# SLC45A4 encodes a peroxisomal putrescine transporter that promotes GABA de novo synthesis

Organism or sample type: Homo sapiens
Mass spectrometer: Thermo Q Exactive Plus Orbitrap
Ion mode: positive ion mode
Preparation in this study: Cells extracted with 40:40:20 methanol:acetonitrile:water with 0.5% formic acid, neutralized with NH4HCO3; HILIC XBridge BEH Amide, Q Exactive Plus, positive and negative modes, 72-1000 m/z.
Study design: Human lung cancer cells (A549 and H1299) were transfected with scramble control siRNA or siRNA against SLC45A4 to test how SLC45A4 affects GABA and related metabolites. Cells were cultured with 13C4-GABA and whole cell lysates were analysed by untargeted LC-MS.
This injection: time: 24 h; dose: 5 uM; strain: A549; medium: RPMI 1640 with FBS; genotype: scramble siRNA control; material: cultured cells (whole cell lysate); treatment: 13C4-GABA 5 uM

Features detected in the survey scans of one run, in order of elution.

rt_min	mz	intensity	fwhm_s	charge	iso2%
5.67	144.032	3.5e4	30	-	-
5.67	262.164	4.3e4	37	-	-
5.67	310.200	3.1e4	9	-	-
5.68	194.117	9.4e4	165	-	-
5.68	229.154	7.2e4	8	-	-
5.70	289.973	3.2e4	3	-	-
5.70	72.081	1.1e5	16	-	-
5.73	169.986	1.8e5	14	-	-
5.73	248.017	5.1e4	13	-	-
5.73	412.000	4.9e4	11	-	-
5.73	144.102	3.3e4	109	-	-
5.74	246.094	1.4e5	6	-	-
5.74	241.154	9.6e4	7	-	-
5.74	207.028	5.0e4	19	-	-
5.74	146.081	5.4e4	32	-	-
5.74	263.994	3.3e4	12	-	-
5.75	128.026	1.0e5	10	-	-
5.75	269.044	8.8e4	12	-	-
5.75	127.019	6.3e4	9	-	-
5.75	334.037	6.0e4	9	-	-
5.75	114.066	3.4e4	128	-	-
5.75	331.013	3.1e4	7	-	-
5.76	288.983	1.3e5	9	-	-
5.76	295.000	4.6e4	10	-	-
5.76	501.065	4.6e4	5	-	-
5.76	523.048	4.0e4	5	-	-
5.76	324.216	3.3e4	30	-	-
5.76	310.965	1.6e5	11	-	-
5.76	398.032	1.1e5	7	-	-
5.76	332.005	4.6e4	10	-	-
5.76	418.025	4.3e4	7	-	-
5.76	228.097	4.1e4	4	-	-
5.76	464.307	3.8e4	7	-	-
5.76	273.005	3.8e4	7	-	-
5.76	332.517	3.8e4	2	-	-
5.76	349.004	3.5e4	12	-	-
5.76	420.002	3.1e4	6	-	-
5.77	314.032	1.3e5	10	1	26
5.77	376.050	1.1e5	7	-	-
5.77	270.009	9.7e4	6	-	-
5.77	108.012	9.2e4	9	-	-
5.77	199.164	8.6e4	6	-	-
5.77	427.977	5.9e4	11	-	-
5.77	171.080	5.5e4	10	-	-
5.77	202.027	3.2e4	32	-	-
5.77	398.020	9.7e4	6	-	-
5.77	435.979	7.7e4	9	-	-
5.77	539.012	5.0e4	6	-	-
5.77	345.946	3.7e4	14	-	-
5.77	133.076	3.5e4	35	-	-
5.77	318.060	3.4e4	4	-	-
5.77	145.044	3.3e4	6	-	-
5.77	280.175	3.1e4	9	-	-
5.78	249.038	7.9e4	13	-	-
5.78	478.323	4.9e4	7	-	-
5.78	253.066	4.3e4	14	-	-
5.78	189.018	1.6e5	14	-	-
5.78	127.021	1.3e5	9	-	-
5.78	286.998	1.0e5	15	-	-
5.78	92.071	8.7e4	42	-	-
5.78	294.987	5.6e4	11	-	-
5.78	147.162	3.8e4	12	-	-
5.78	492.971	3.6e4	8	-	-
5.79	265.016	1.6e5	12	-	-
5.80	101.071	1.0e5	51	-	-
5.80	219.097	3.4e4	10	-	-
5.80	306.993	3.3e4	9	-	-
5.82	104.071	1.1e5	29	-	-
5.83	163.968	1.3e5	38	-	-
5.83	364.963	5.4e4	14	-	-
5.83	188.092	3.6e4	184	-	-
5.83	185.045	1.0e5	37	-	-
5.83	362.984	7.6e4	17	-	-
5.83	160.097	3.7e4	12	-	-
5.84	206.991	2.8e5	42	-	-
5.84	229.994	9.2e4	16	-	-
5.84	327.974	4.7e4	17	-	-
5.84	245.971	1.8e5	15	-	-
5.85	304.996	5.0e4	16	-	-
5.86	347.006	8.8e4	16	-	-
5.86	182.009	3.3e4	222	-	-
5.86	403.960	5.2e4	16	-	-
5.86	120.102	3.9e4	42	-	-
5.86	94.071	3.4e4	39	-	-
5.87	387.983	4.9e4	16	-	-
5.87	132.121	3.3e4	11	-	-
5.88	449.336	3.1e4	8	-	-
5.88	168.052	7.2e4	40	-	-
5.88	165.965	5.9e4	38	-	-
5.88	205.998	5.2e4	34	-	-
5.88	132.089	3.6e4	14	-	-
5.89	143.994	1.3e5	44	-	-
5.89	74.061	8.1e4	51	-	-
5.89	279.919	3.6e4	5	-	-
5.89	284.010	3.1e4	14	-	-
5.90	141.005	2.5e5	45	1	-
5.90	141.998	4.7e4	40	-	-
5.90	322.989	7.9e4	10	-	-
5.90	158.972	7.7e4	41	-	-
5.90	324.041	3.9e4	35	-	-
